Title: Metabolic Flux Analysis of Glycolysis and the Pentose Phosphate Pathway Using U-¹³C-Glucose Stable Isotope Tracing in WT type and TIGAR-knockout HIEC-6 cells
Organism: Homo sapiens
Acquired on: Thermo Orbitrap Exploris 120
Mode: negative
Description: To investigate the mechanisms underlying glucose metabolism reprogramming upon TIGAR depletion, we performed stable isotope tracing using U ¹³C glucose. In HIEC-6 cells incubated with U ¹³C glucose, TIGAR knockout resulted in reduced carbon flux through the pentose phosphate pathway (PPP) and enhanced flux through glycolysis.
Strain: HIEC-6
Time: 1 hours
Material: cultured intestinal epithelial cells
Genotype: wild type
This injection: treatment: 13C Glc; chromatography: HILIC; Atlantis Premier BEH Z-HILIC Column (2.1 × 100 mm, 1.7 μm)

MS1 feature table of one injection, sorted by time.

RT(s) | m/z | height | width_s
2 | 141.0169 | 1.1e6 | 1
2 | 161.9136 | 3.1e5 | 2
3 | 141.0170 | 1.2e6 | 4
3 | 135.8949 | 4.3e5 | 2
3 | 136.8917 | 1.2e6 | 2
4 | 154.9474 | 2.5e5 | 4
4 | 235.9736 | 1.4e6 | 3
4 | 119.9470 | 4.1e5 | 2
5 | 158.9393 | 1.5e6 | 1
5 | 141.0169 | 1.1e6 | 2
5 | 161.9136 | 3.0e5 | 1
5 | 114.9493 | 2.8e5 | 5
5 | 118.9272 | 2.6e5 | 1
6 | 73.0295 | 3.4e5 | 2
6 | 154.9474 | 2.0e5 | 1
6 | 158.9393 | 1.7e6 | 1
7 | 119.9470 | 4.1e5 | 3
7 | 73.0295 | 3.2e5 | 2
7 | 161.9136 | 2.8e5 | 3
7 | 137.8918 | 1.7e5 | 8
8 | 141.0169 | 1.1e6 | 3
8 | 144.8664 | 2.7e5 | 2
8 | 136.8917 | 1.2e6 | 9
9 | 168.9894 | 8.7e5 | 2
9 | 73.0295 | 3.0e5 | 1
10 | 119.9470 | 4.1e5 | 5
11 | 135.8948 | 4.5e5 | 2
11 | 114.9493 | 2.8e5 | 4
11 | 161.9136 | 2.7e5 | 1
12 | 146.9660 | 7.2e5 | 15
12 | 73.0295 | 3.0e5 | 3
12 | 142.9250 | 3.5e5 | 9
13 | 168.9893 | 9.0e5 | 3
13 | 92.9280 | 2.0e5 | 9
14 | 161.9136 | 2.7e5 | 4
14 | 168.9893 | 8.9e5 | 2
15 | 119.9470 | 4.2e5 | 7
15 | 73.0295 | 3.1e5 | 5
16 | 154.9474 | 2.5e5 | 2
17 | 136.8917 | 1.3e6 | 6
17 | 163.8404 | 5.3e5 | 2
17 | 137.8918 | 1.7e5 | 7
18 | 141.0169 | 1.1e6 | 2
18 | 146.9660 | 6.7e5 | 4
18 | 116.9725 | 1.9e5 | 15
19 | 92.9280 | 2.3e5 | 3
20 | 141.0169 | 1.3e6 | 4
20 | 114.9341 | 6.6e5 | 4
20 | 142.9250 | 4.4e5 | 5
21 | 235.9737 | 1.8e6 | 30
21 | 433.1405 | 4.1e5 | 2
21 | 573.2077 | 2.0e5 | 2
21 | 388.1554 | 1.1e6 | 2
21 | 848.5345 | 5.9e5 | 2
21 | 865.5024 | 5.1e5 | 2
21 | 489.2775 | 4.2e5 | 2
21 | 343.1702 | 3.6e5 | 2
21 | 555.2855 | 2.6e5 | 2
21 | 819.5184 | 2.4e5 | 2
21 | 454.1949 | 2.0e5 | 3
21 | 427.2005 | 1.9e5 | 2
21 | 117.9287 | 1.8e6 | 4
21 | 457.2263 | 1.6e6 | 2
21 | 410.2215 | 1.6e6 | 2
21 | 860.5346 | 1.5e6 | 2
21 | 434.2660 | 1.4e6 | 2
21 | 160.9358 | 1.4e6 | 1
21 | 455.1912 | 9.2e5 | 2
21 | 483.2224 | 4.5e5 | 2
21 | 585.2081 | 4.3e5 | 2
21 | 567.2857 | 4.2e5 | 2
21 | 375.2423 | 3.9e5 | 2
21 | 277.1661 | 3.5e5 | 2
21 | 413.1969 | 3.5e5 | 2
21 | 192.8563 | 2.9e5 | 3
21 | 91.0220 | 2.8e5 | 3
21 | 420.2504 | 1.9e5 | 2
21 | 437.2405 | 1.7e5 | 2
21 | 194.9058 | 1.6e6 | 3
21 | 163.8403 | 1.4e6 | 3
21 | 165.8373 | 1.3e6 | 3
21 | 144.8664 | 5.3e5 | 3
21 | 161.9136 | 5.1e5 | 11
21 | 167.8344 | 4.4e5 | 2
21 | 190.8593 | 4.3e5 | 4
21 | 73.0295 | 4.3e5 | 14
21 | 114.9493 | 4.1e5 | 4
21 | 301.1661 | 3.7e5 | 2
21 | 404.1503 | 3.1e5 | 2
21 | 529.1204 | 2.9e5 | 2
21 | 250.1449 | 2.5e5 | 4
21 | 205.1597 | 2.0e5 | 4
21 | 367.2311 | 1.9e5 | 2
21 | 297.0471 | 1.9e5 | 4
22 | 118.9269 | 4.8e5 | 11
22 | 146.8634 | 3.8e5 | 3
22 | 297.2799 | 3.2e5 | 2
22 | 307.2643 | 2.6e5 | 4
22 | 424.1775 | 2.1e5 | 2
22 | 714.4520 | 2.1e5 | 1
22 | 397.1584 | 1.8e5 | 2
22 | 311.2955 | 6.2e5 | 2
22 | 656.5007 | 5.6e5 | 2
22 | 309.2800 | 5.2e5 | 3
22 | 613.5410 | 4.9e5 | 2
22 | 211.1340 | 4.7e5 | 2
22 | 421.2030 | 3.3e5 | 2
22 | 460.2240 | 2.7e5 | 2
22 | 439.1253 | 2.5e5 | 2
22 | 353.2156 | 2.3e5 | 2
22 | 697.4685 | 2.3e5 | 2
22 | 383.1429 | 1.9e5 | 4
22 | 465.1019 | 1.8e5 | 1
22 | 329.2487 | 1.8e6 | 3
22 | 293.1798 | 8.4e5 | 3
22 | 305.2486 | 8.1e5 | 3
22 | 363.2517 | 7.5e5 | 3
22 | 585.5098 | 6.2e5 | 2
22 | 700.4365 | 4.2e5 | 2
22 | 410.1618 | 3.7e5 | 2
22 | 221.1547 | 3.6e5 | 2
22 | 295.2642 | 2.3e5 | 4
22 | 381.2411 | 2.2e5 | 2
22 | 240.0593 | 2.1e5 | 5
23 | 239.0597 | 1.1e6 | 7
23 | 135.8948 | 9.6e5 | 7
23 | 137.8919 | 4.9e5 | 2
23 | 132.9002 | 4.9e5 | 6
23 | 425.1095 | 4.4e5 | 3
23 | 669.4371 | 4.4e5 | 2
23 | 686.4205 | 3.5e5 | 3
23 | 383.1895 | 2.9e5 | 4
23 | 397.2263 | 2.3e5 | 2
23 | 317.1394 | 1.9e5 | 3
23 | 180.8421 | 1.8e5 | 4
23 | 267.2329 | 1.9e6 | 3
23 | 313.1645 | 1.6e6 | 3
23 | 844.6073 | 1.1e6 | 4
23 | 866.5916 | 9.8e5 | 4
23 | 840.5761 | 8.5e5 | 3
23 | 155.0269 | 6.8e5 | 1
23 | 341.2696 | 6.7e5 | 3
23 | 309.1744 | 6.1e5 | 2
23 | 842.5918 | 6.0e5 | 4
23 | 864.5756 | 5.3e5 | 2
23 | 355.1581 | 4.9e5 | 4
23 | 868.6068 | 4.7e5 | 3
23 | 302.2206 | 4.3e5 | 3
23 | 450.3589 | 4.3e5 | 3
23 | 353.2003 | 3.6e5 | 3
23 | 395.2437 | 3.0e5 | 2
23 | 489.2131 | 2.3e5 | 3
23 | 795.5366 | 1.9e5 | 3
23 | 98.9490 | 1.9e5 | 4
23 | 831.5947 | 1.8e5 | 3
23 | 373.0452 | 1.7e5 | 2
23 | 533.4550 | 8.2e5 | 2
23 | 201.0710 | 7.5e5 | 4
23 | 561.4864 | 6.5e5 | 2
23 | 393.1717 | 5.6e5 | 3
23 | 431.1948 | 3.8e5 | 4
23 | 422.3277 | 3.8e5 | 2
23 | 183.0120 | 2.9e5 | 3
23 | 748.5284 | 2.9e5 | 4
23 | 300.2050 | 2.6e5 | 2
23 | 166.0510 | 2.4e5 | 1
23 | 212.0751 | 2.3e5 | 20
23 | 364.2550 | 2.2e5 | 2
23 | 433.1899 | 1.9e5 | 2
23 | 559.4707 | 1.7e5 | 2
23 | 323.1687 | 5.0e5 | 3
23 | 407.1872 | 4.4e5 | 3
23 | 432.1926 | 3.9e5 | 4
23 | 419.2389 | 3.6e5 | 3
23 | 892.6068 | 2.4e5 | 3
23 | 323.2204 | 1.7e5 | 4
23 | 399.2177 | 1.7e5 | 4
24 | 301.2173 | 1.8e6 | 3
24 | 770.5342 | 1.4e6 | 3
24 | 184.9843 | 1.2e6 | 1
24 | 249.1496 | 1.1e6 | 2
24 | 370.2785 | 7.0e5 | 2
24 | 149.0608 | 4.8e5 | 4
24 | 867.5945 | 4.4e5 | 3
24 | 353.2099 | 4.4e5 | 4
24 | 838.5596 | 3.7e5 | 3
24 | 277.1446 | 3.2e5 | 3
24 | 461.2940 | 3.2e5 | 3
24 | 697.3917 | 3.0e5 | 3
24 | 356.2627 | 3.0e5 | 2
24 | 158.0611 | 2.8e5 | 1
24 | 321.2200 | 2.8e5 | 2
24 | 794.5339 | 2.7e5 | 2
24 | 217.8540 | 2.5e5 | 5
24 | 797.5524 | 2.2e5 | 2
24 | 748.5491 | 2.1e5 | 4
24 | 340.2100 | 2.0e5 | 4
24 | 790.5605 | 1.9e6 | 3
24 | 299.2017 | 1.6e6 | 2
24 | 342.2471 | 1.2e6 | 3
